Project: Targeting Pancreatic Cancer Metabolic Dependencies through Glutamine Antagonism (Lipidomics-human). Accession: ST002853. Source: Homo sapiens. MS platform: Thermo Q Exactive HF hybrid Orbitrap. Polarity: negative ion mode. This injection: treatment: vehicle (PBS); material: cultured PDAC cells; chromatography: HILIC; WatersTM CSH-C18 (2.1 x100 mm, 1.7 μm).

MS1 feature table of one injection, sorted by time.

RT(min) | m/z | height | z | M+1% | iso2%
10.26 | 166.8348 | 2.5e4 | - | - | -
10.26 | 168.3162 | 2.4e4 | - | - | -
10.26 | 126.0293 | 2.3e4 | - | - | -
10.26 | 334.8765 | 2.0e4 | - | - | -
10.26 | 183.9297 | 1.9e4 | - | - | -
10.26 | 133.8656 | 1.8e4 | - | - | -
10.28 | 121.5295 | 9.3e4 | - | - | -
10.28 | 106.0394 | 7.5e4 | - | - | -
10.28 | 378.0962 | 6.2e4 | - | - | -
10.28 | 121.5535 | 6.0e4 | - | - | -
10.28 | 92.9584 | 5.1e4 | - | - | -
10.28 | 121.4850 | 5.1e4 | - | - | -
10.28 | 77.7423 | 4.8e4 | - | - | -
10.28 | 164.8384 | 4.5e4 | - | - | -
10.28 | 121.5061 | 3.3e4 | - | - | -
10.28 | 115.0020 | 3.1e4 | - | - | -
10.28 | 164.0702 | 2.9e4 | - | - | -
10.28 | 248.0532 | 2.6e4 | - | - | -
10.28 | 163.8380 | 2.5e4 | - | - | -
10.28 | 77.7995 | 2.4e4 | - | - | -
10.28 | 168.9145 | 2.4e4 | - | - | -
10.28 | 86.9764 | 2.2e4 | - | - | -
10.28 | 77.7421 | 2.0e4 | - | - | -
10.28 | 107.0348 | 2.0e4 | - | - | -
10.28 | 406.9011 | 1.9e4 | - | - | -
10.28 | 121.5244 | 1.9e4 | - | - | -
10.28 | 121.5744 | 1.9e4 | - | - | -
10.30 | 77.7781 | 1.1e5 | - | - | -
10.30 | 77.7557 | 1.0e5 | - | - | -
10.30 | 77.7897 | 7.4e4 | - | - | -
10.30 | 160.8407 | 6.5e4 | - | - | -
10.30 | 162.8381 | 6.0e4 | - | - | -
10.30 | 77.7329 | 3.2e4 | - | - | -
10.30 | 121.5435 | 2.5e4 | - | - | -
10.30 | 121.4830 | 2.1e4 | - | - | -
10.32 | 121.5329 | 1.0e5 | - | - | -
10.32 | 253.2163 | 9.2e4 | 1 | 18 | -
10.32 | 114.0548 | 6.1e4 | - | - | -
10.32 | 121.5346 | 5.1e4 | - | - | -
10.32 | 77.7567 | 4.7e4 | - | - | -
10.32 | 68.9945 | 4.0e4 | - | - | -
10.32 | 156.8648 | 3.6e4 | - | - | -
10.32 | 121.4919 | 3.6e4 | - | - | -
10.32 | 154.8676 | 2.9e4 | - | - | -
10.32 | 77.7458 | 2.8e4 | - | - | -
10.32 | 135.8627 | 2.5e4 | - | - | -
10.32 | 77.7802 | 2.4e4 | - | - | -
10.32 | 215.0087 | 2.4e4 | - | - | -
10.32 | 117.0179 | 2.3e4 | - | - | -
10.32 | 121.5367 | 2.1e4 | - | - | -
10.32 | 121.4706 | 1.9e4 | - | - | -
10.32 | 77.7677 | 1.8e4 | - | - | -
10.32 | 220.2295 | 1.8e4 | - | - | -
10.32 | 193.8147 | 1.8e4 | - | - | -
10.34 | 153.8671 | 1.2e5 | - | - | -
10.34 | 77.7770 | 1.0e5 | - | - | -
10.34 | 155.8642 | 1.0e5 | - | - | -
10.34 | 77.7542 | 9.3e4 | - | - | -
10.34 | 77.7879 | 7.4e4 | - | - | -
10.34 | 486.0303 | 6.5e4 | - | - | -
10.34 | 177.8246 | 4.0e4 | - | - | -
10.34 | 77.7311 | 3.7e4 | - | - | -
10.34 | 284.2666 | 2.7e4 | - | - | -
10.34 | 146.0233 | 2.3e4 | - | - | -
10.37 | 128.0338 | 7.8e4 | - | - | -
10.37 | 157.1219 | 5.2e4 | - | - | -
10.37 | 121.4633 | 4.6e4 | - | - | -
10.37 | 199.0754 | 3.4e4 | - | - | -
10.37 | 115.0025 | 2.5e4 | - | - | -
10.37 | 201.8010 | 2.5e4 | - | - | -
10.37 | 331.5538 | 2.5e4 | - | - | -
10.39 | 664.1148 | 9.1e4 | 1 | 27 | -
10.39 | 170.8743 | 7.7e4 | - | - | -
10.39 | 77.7537 | 7.7e4 | - | - | -
10.39 | 77.7425 | 4.7e4 | - | - | -
10.39 | 206.9193 | 2.4e4 | - | - | -
10.39 | 140.9641 | 2.3e4 | - | - | -
10.39 | 199.1695 | 1.9e4 | - | - | -
10.41 | 94.9629 | 8.7e4 | - | - | -
10.41 | 77.7764 | 7.8e4 | - | - | -
10.41 | 114.9357 | 3.3e4 | - | - | -
10.41 | 279.2322 | 1.9e4 | - | - | -
10.43 | 156.9420 | 1.1e5 | - | - | -
10.43 | 94.9918 | 2.6e4 | - | - | -
10.43 | 255.8212 | 2.5e4 | - | - | -
10.43 | 91.0050 | 2.2e4 | - | - | -
10.43 | 485.8507 | 1.8e4 | - | - | -
10.45 | 121.5080 | 5.5e4 | - | - | -
10.45 | 150.8686 | 4.9e4 | - | - | -
10.45 | 164.9379 | 4.8e4 | - | - | -
10.45 | 190.9176 | 4.8e4 | - | - | -
10.45 | 150.9365 | 3.3e4 | - | - | -
10.45 | 257.8180 | 3.0e4 | - | - | -
10.45 | 78.9656 | 2.8e4 | - | - | -
10.45 | 132.9828 | 2.3e4 | - | - | -
10.45 | 486.2022 | 2.0e4 | - | - | -
10.48 | 94.9624 | 8.8e4 | - | - | -
10.48 | 90.9543 | 5.3e4 | - | - | -
10.48 | 152.8654 | 4.4e4 | - | - | -
10.48 | 77.7772 | 4.2e4 | - | - | -
10.48 | 114.9366 | 3.5e4 | - | - | -
10.48 | 118.9321 | 2.5e4 | - | - | -
10.48 | 196.9347 | 2.0e4 | - | - | -
10.48 | 230.8435 | 1.8e4 | - | - | -
10.50 | 154.9456 | 6.3e4 | - | - | -
10.50 | 121.5315 | 5.8e4 | - | - | -
10.50 | 164.9387 | 5.4e4 | - | - | -
10.50 | 222.9138 | 4.6e4 | - | - | -
10.50 | 188.9533 | 3.2e4 | - | - | -
10.50 | 77.7436 | 3.0e4 | - | - | -
10.50 | 150.9374 | 2.5e4 | - | - | -
10.50 | 121.5535 | 2.5e4 | - | - | -
10.50 | 486.0390 | 2.3e4 | - | - | -
10.52 | 148.9605 | 1.1e5 | - | - | -
10.52 | 121.4871 | 5.7e4 | - | - | -
10.52 | 256.8894 | 3.9e4 | - | - | -
10.52 | 77.7551 | 3.6e4 | - | - | -
10.52 | 222.9286 | 2.7e4 | - | - | -
10.52 | 262.9063 | 2.0e4 | - | - | -
10.54 | 119.9419 | 3.7e4 | - | - | -
10.54 | 152.8664 | 3.3e4 | - | - | -
10.54 | 150.8693 | 2.5e4 | - | - | -
10.57 | 168.7968 | 4.4e4 | - | - | -
10.57 | 116.9332 | 3.7e4 | - | - | -
10.57 | 77.7546 | 3.6e4 | - | - | -
10.57 | 180.9569 | 2.6e4 | - | - | -
10.57 | 174.7868 | 2.4e4 | - | - | -
10.57 | 91.0363 | 1.9e4 | - | - | -
10.59 | 94.9959 | 8.2e4 | - | - | -
10.59 | 199.8484 | 3.9e4 | - | - | -
10.59 | 115.0500 | 3.3e4 | - | - | -
10.59 | 116.9498 | 3.0e4 | - | - | -
10.61 | 197.8513 | 1.1e5 | - | - | -
10.61 | 195.8543 | 9.2e4 | - | - | -
10.64 | 90.9856 | 5.3e4 | - | - | -
10.64 | 199.8496 | 3.4e4 | - | - | -
10.66 | 117.9274 | 6.5e4 | - | - | -
10.66 | 114.9365 | 4.9e4 | - | - | -
10.66 | 136.8908 | 3.9e4 | - | - | -
10.66 | 114.9325 | 3.3e4 | - | - | -
10.66 | 121.5332 | 2.8e4 | - | - | -
10.66 | 121.4881 | 2.8e4 | - | - | -
10.66 | 272.8821 | 2.6e4 | - | - | -
10.66 | 94.9914 | 2.6e4 | - | - | -
10.66 | 181.0277 | 2.3e4 | - | - | -
10.68 | 195.9048 | 4.3e4 | - | - | -
10.68 | 121.5335 | 2.9e4 | - | - | -
10.71 | 137.9523 | 2.4e4 | - | - | -
10.71 | 176.0082 | 1.8e4 | - | - | -
10.73 | 118.0262 | 7.6e4 | - | - | -
10.73 | 181.0281 | 3.1e4 | - | - | -
10.73 | 94.9912 | 2.3e4 | - | - | -
10.75 | 96.9760 | 8.5e4 | - | - | -
10.75 | 257.9093 | 7.2e4 | - | - | -
10.75 | 78.9578 | 4.4e4 | - | - | -
10.75 | 242.0505 | 3.9e4 | - | - | -
10.75 | 214.0001 | 2.8e4 | - | - | -
10.75 | 116.9501 | 2.6e4 | - | - | -
10.75 | 77.7564 | 2.4e4 | - | - | -
10.75 | 76.9569 | 2.0e4 | - | - | -
10.78 | 347.0738 | 7.8e4 | 1 | 13 | 37
10.78 | 132.8667 | 3.3e4 | - | - | -
10.78 | 121.5354 | 3.2e4 | - | - | -
10.78 | 121.4914 | 3.1e4 | - | - | -
10.78 | 85.9983 | 2.8e4 | - | - | -
10.78 | 367.1037 | 2.4e4 | - | - | -
10.78 | 486.0490 | 2.1e4 | - | - | -
10.80 | 215.9402 | 6.0e4 | - | - | -
10.80 | 77.7789 | 3.6e4 | - | - | -
10.80 | 100.9320 | 3.1e4 | - | - | -
10.80 | 179.0545 | 2.8e4 | - | - | -
10.80 | 158.0417 | 2.2e4 | - | - | -
10.80 | 282.0639 | 2.1e4 | - | - | -
10.80 | 283.0286 | 2.0e4 | - | - | -
10.80 | 146.9642 | 1.8e4 | - | - | -
10.83 | 334.9984 | 1.0e5 | 1 | 8 | 91
10.83 | 275.0550 | 6.5e4 | - | - | -
10.83 | 303.1238 | 4.9e4 | - | - | -
10.83 | 217.9370 | 4.3e4 | - | - | -
10.83 | 121.5337 | 4.0e4 | - | - | -
10.83 | 130.0494 | 3.0e4 | - | - | -
10.83 | 226.0474 | 3.0e4 | - | - | -
10.83 | 77.7567 | 2.9e4 | - | - | -
10.83 | 121.5117 | 2.6e4 | - | - | -
10.83 | 297.0366 | 2.3e4 | - | - | -
10.83 | 100.9326 | 2.3e4 | - | - | -
10.83 | 299.0218 | 2.2e4 | - | - | -
10.83 | 123.0844 | 2.1e4 | - | - | -
10.83 | 219.9353 | 2.0e4 | - | - | -
10.85 | 78.9578 | 9.6e4 | - | - | -
10.85 | 203.0276 | 9.3e4 | - | - | -
10.85 | 264.1005 | 4.7e4 | - | - | -
10.85 | 338.9931 | 4.0e4 | - | - | -
10.85 | 121.4899 | 4.0e4 | - | - | -
10.85 | 77.0273 | 3.7e4 | - | - | -
10.85 | 306.0990 | 3.1e4 | - | - | -
10.85 | 164.9798 | 3.0e4 | - | - | -
10.85 | 418.0792 | 2.8e4 | - | - | -
10.85 | 121.4683 | 2.1e4 | - | - | -
10.85 | 87.0438 | 1.9e4 | - | - | -
10.87 | 158.0298 | 8.6e4 | 1 | 13 | 12
10.87 | 90.9546 | 4.6e4 | - | - | -
10.87 | 158.0429 | 2.4e4 | - | - | -
10.87 | 157.1227 | 2.1e4 | - | - | -
10.87 | 74.0120 | 2.1e4 | - | - | -
10.87 | 121.5567 | 1.9e4 | - | - | -
10.87 | 242.0788 | 1.8e4 | - | - | -
10.89 | 299.1165 | 4.9e4 | - | - | -
10.89 | 121.5340 | 4.0e4 | - | - | -
10.89 | 121.0041 | 3.4e4 | - | - | -
10.89 | 121.5119 | 2.9e4 | - | - | -
10.89 | 170.9648 | 2.9e4 | - | - | -
10.89 | 114.9349 | 2.8e4 | - | - | -
10.89 | 328.1240 | 2.4e4 | - | - | -
10.89 | 77.7449 | 2.0e4 | - | - | -
10.92 | 139.9832 | 9.4e4 | - | - | -
10.92 | 77.7777 | 3.5e4 | - | - | -
10.92 | 77.7558 | 2.9e4 | - | - | -
10.92 | 241.0105 | 2.2e4 | - | - | -
10.92 | 77.7888 | 2.1e4 | - | - | -
10.92 | 171.0465 | 2.0e4 | - | - | -
10.94 | 107.0350 | 5.3e4 | - | - | -
10.94 | 121.4879 | 3.3e4 | - | - | -
10.94 | 146.9652 | 2.3e4 | - | - | -
10.94 | 271.1012 | 2.0e4 | - | - | -
10.94 | 121.4669 | 2.0e4 | - | - | -
10.96 | 77.7786 | 3.1e4 | - | - | -
10.96 | 76.9812 | 2.4e4 | - | - | -
10.99 | 130.0608 | 5.8e4 | - | - | -
10.99 | 112.9845 | 4.7e4 | - | - | -
10.99 | 114.0548 | 4.4e4 | - | - | -
10.99 | 121.0526 | 3.7e4 | - | - | -
10.99 | 77.7563 | 2.5e4 | - | - | -
10.99 | 77.7901 | 2.2e4 | - | - | -
10.99 | 164.9784 | 2.0e4 | - | - | -
11.01 | 96.9760 | 7.5e4 | - | - | -
11.01 | 77.7777 | 2.6e4 | - | - | -
11.01 | 94.9912 | 2.3e4 | - | - | -
11.01 | 77.7899 | 2.0e4 | - | - | -
11.03 | 94.9628 | 9.0e4 | - | - | -
11.03 | 95.9746 | 5.0e4 | - | - | -
11.03 | 114.9366 | 5.0e4 | - | - | -
11.03 | 90.9546 | 5.0e4 | - | - | -
11.03 | 121.4863 | 2.6e4 | - | - | -
11.03 | 172.9158 | 1.9e4 | - | - | -
11.05 | 173.9565 | 3.5e4 | - | - | -
11.05 | 167.9639 | 1.9e4 | - | - | -
11.08 | 174.9542 | 1.9e4 | - | - | -
11.10 | 179.0552 | 2.8e4 | - | - | -
11.12 | 90.9858 | 5.1e4 | - | - | -
11.12 | 88.0542 | 3.1e4 | - | - | -
11.12 | 76.9808 | 2.6e4 | - | - | -
11.12 | 164.9809 | 1.9e4 | - | - | -
11.14 | 106.0397 | 6.0e4 | - | - | -
11.16 | 79.9561 | 3.8e4 | - | - | -
11.16 | 222.9136 | 2.1e4 | - | - | -
11.16 | 76.9569 | 2.1e4 | - | - | -
11.16 | 190.9182 | 1.8e4 | - | - | -
11.19 | 94.9630 | 8.1e4 | - | - | -
11.19 | 231.0611 | 6.9e4 | - | - | -
11.19 | 124.0307 | 6.7e4 | - | - | -
11.19 | 99.0436 | 3.7e4 | - | - | -
11.19 | 117.9271 | 3.3e4 | - | - | -
11.19 | 179.0556 | 2.8e4 | - | - | -
11.19 | 188.0100 | 2.3e4 | - | - | -
11.19 | 174.9531 | 1.9e4 | - | - | -
11.21 | 74.9896 | 9.1e4 | - | - | -
11.21 | 85.0282 | 4.9e4 | - | - | -
11.21 | 101.0229 | 4.6e4 | - | - | -
11.21 | 117.9276 | 2.5e4 | - | - | -
11.21 | 77.7775 | 2.2e4 | - | - | -
11.21 | 164.9377 | 2.2e4 | - | - | -
11.21 | 162.0471 | 1.8e4 | - | - | -
11.23 | 121.5318 | 2.9e4 | - | - | -
11.23 | 170.0441 | 2.3e4 | - | - | -
11.23 | 100.9845 | 1.9e4 | - | - | -
11.23 | 143.0333 | 1.8e4 | - | - | -
11.25 | 108.0109 | 2.9e4 | - | - | -
11.25 | 304.0701 | 2.6e4 | - | - | -
11.25 | 170.0453 | 2.5e4 | - | - | -
11.25 | 144.0649 | 2.2e4 | - | - | -
11.28 | 77.7780 | 4.7e4 | - | - | -
11.28 | 106.0399 | 2.0e4 | - | - | -
11.30 | 96.9759 | 7.9e4 | - | - | -
11.30 | 121.5330 | 4.6e4 | - | - | -
11.30 | 125.0053 | 3.8e4 | - | - | -
11.30 | 121.4893 | 3.6e4 | - | - | -
11.30 | 164.9388 | 3.3e4 | - | - | -
11.30 | 188.0080 | 2.6e4 | - | - | -
11.30 | 168.9481 | 2.5e4 | - | - | -
11.30 | 126.9035 | 2.3e4 | - | - | -
11.30 | 406.9004 | 2.0e4 | - | - | -
11.32 | 125.8984 | 6.5e4 | - | - | -
11.32 | 499.1267 | 3.3e4 | - | - | -
11.32 | 170.9962 | 2.7e4 | - | - | -
11.34 | 113.0232 | 5.2e4 | - | - | -
11.34 | 112.9842 | 5.0e4 | - | - | -
11.34 | 197.9742 | 3.4e4 | - | - | -
11.34 | 170.9955 | 2.9e4 | - | - | -
11.34 | 208.9837 | 2.7e4 | - | - | -
11.34 | 168.9472 | 2.4e4 | - | - | -
11.34 | 361.0057 | 2.1e4 | - | - | -
11.34 | 201.0183 | 1.8e4 | - | - | -
11.37 | 297.9714 | 6.6e4 | - | - | -
11.37 | 261.0718 | 5.1e4 | - | - | -
11.37 | 249.0208 | 4.8e4 | - | - | -
11.37 | 121.5309 | 4.4e4 | - | - | -
11.37 | 453.0719 | 2.8e4 | - | - | -
11.37 | 568.1523 | 2.3e4 | - | - | -
11.37 | 167.0430 | 1.9e4 | - | - | -
11.39 | 94.9959 | 8.7e4 | - | - | -
11.39 | 77.7552 | 4.9e4 | - | - | -
11.39 | 375.9486 | 4.8e4 | 1 | 18 | 21
11.39 | 76.9811 | 2.5e4 | - | - | -
11.39 | 125.0028 | 2.1e4 | - | - | -
11.39 | 91.0363 | 2.0e4 | - | - | -
11.41 | 114.9365 | 7.4e4 | - | - | -
11.41 | 466.1216 | 7.1e4 | 1 | 18 | -
11.41 | 77.7769 | 4.3e4 | - | - | -
11.41 | 272.8820 | 3.1e4 | - | - | -
11.41 | 324.0924 | 2.3e4 | - | - | -
11.41 | 469.0366 | 1.8e4 | - | - | -
11.41 | 98.9227 | 1.8e4 | - | - | -
11.43 | 344.0222 | 1.1e5 | - | - | -
11.43 | 127.0497 | 5.6e4 | - | - | -
11.43 | 157.1226 | 3.0e4 | - | - | -
11.43 | 118.9322 | 2.9e4 | - | - | -
11.46 | 77.9684 | 4.1e4 | - | - | -
11.46 | 137.9523 | 3.6e4 | - | - | -
11.46 | 135.5393 | 2.8e4 | - | - | -
11.46 | 96.9833 | 2.0e4 | - | - | -
11.46 | 177.0326 | 1.8e4 | - | - | -
11.46 | 336.8971 | 1.8e4 | - | - | -
11.48 | 77.7567 | 5.9e4 | - | - | -
11.48 | 293.0415 | 5.2e4 | - | - | -
11.48 | 307.1751 | 3.3e4 | - | - | -
11.48 | 200.0555 | 2.8e4 | - | - | -
11.48 | 150.9370 | 2.3e4 | - | - | -
11.48 | 146.0222 | 2.1e4 | - | - | -
11.48 | 143.9145 | 1.8e4 | - | - | -
11.50 | 328.0444 | 5.8e4 | - | - | -
11.50 | 488.1607 | 3.9e4 | - | - | -
11.50 | 94.9914 | 3.7e4 | - | - | -
11.50 | 210.0872 | 3.5e4 | - | - | -
11.50 | 433.0845 | 3.4e4 | - | - | -
11.50 | 307.3499 | 2.9e4 | - | - | -
11.50 | 486.2168 | 2.7e4 | - | - | -
11.50 | 304.8097 | 2.6e4 | - | - | -
11.50 | 135.9695 | 2.5e4 | - | - | -
11.50 | 129.5393 | 2.4e4 | - | - | -
11.50 | 193.0347 | 2.1e4 | - | - | -
11.50 | 80.0105 | 2.1e4 | - | - | -
11.50 | 164.0702 | 2.0e4 | - | - | -
11.50 | 306.2686 | 1.9e4 | - | - | -
11.53 | 288.0646 | 1.1e5 | 1 | 10 | -
11.53 | 491.0741 | 8.4e4 | - | - | -
11.53 | 238.9463 | 5.6e4 | - | - | -
11.53 | 341.1075 | 5.1e4 | - | - | -
11.53 | 77.7757 | 4.4e4 | - | - | -
11.53 | 405.9995 | 4.2e4 | - | - | -
11.53 | 254.0772 | 4.2e4 | - | - | -
11.53 | 156.9423 | 3.9e4 | - | - | -
11.53 | 77.7425 | 3.5e4 | - | - | -
11.53 | 179.0451 | 3.2e4 | - | - | -
11.53 | 74.0235 | 2.9e4 | - | - | -
11.53 | 139.9494 | 2.4e4 | - | - | -
11.53 | 92.0239 | 2.2e4 | - | - | -
11.53 | 497.0920 | 2.0e4 | - | - | -
11.53 | 325.9893 | 1.9e4 | - | - | -
11.53 | 675.0709 | 1.8e4 | - | - | -
11.55 | 77.7543 | 8.2e4 | - | - | -
11.55 | 116.0704 | 7.8e4 | - | - | -
11.55 | 128.0086 | 7.0e4 | - | - | -
11.55 | 121.5075 | 7.0e4 | - | - | -
11.55 | 147.0414 | 6.4e4 | - | - | -
11.55 | 106.0396 | 6.4e4 | - | - | -
11.55 | 77.7877 | 5.7e4 | - | - | -
11.55 | 245.9700 | 5.7e4 | - | - | -
11.55 | 77.7432 | 5.6e4 | - | - | -
11.55 | 121.5289 | 5.6e4 | - | - | -
11.55 | 121.4849 | 5.1e4 | - | - | -
11.55 | 77.7870 | 4.3e4 | - | - | -
11.55 | 78.9656 | 4.0e4 | - | - | -
11.55 | 121.5515 | 3.9e4 | - | - | -
11.55 | 475.0968 | 3.7e4 | - | - | -
11.55 | 77.7658 | 3.3e4 | - | - | -
11.55 | 98.0231 | 3.1e4 | - | - | -
11.55 | 227.9659 | 2.8e4 | - | - | -
11.55 | 121.5151 | 2.7e4 | - | - | -
11.55 | 305.0441 | 2.7e4 | - | - | -
11.55 | 513.0559 | 2.6e4 | - | - | -
11.55 | 613.1570 | 2.5e4 | - | - | -
11.55 | 121.4934 | 2.5e4 | - | - | -
11.55 | 208.0160 | 2.3e4 | - | - | -
11.55 | 121.5227 | 2.2e4 | - | - | -
11.55 | 77.7589 | 2.2e4 | - | - | -
11.55 | 145.6601 | 2.1e4 | - | - | -
11.55 | 259.9929 | 1.8e4 | - | - | -
11.57 | 121.5308 | 1.1e5 | - | - | -
11.57 | 77.7772 | 1.1e5 | - | - | -
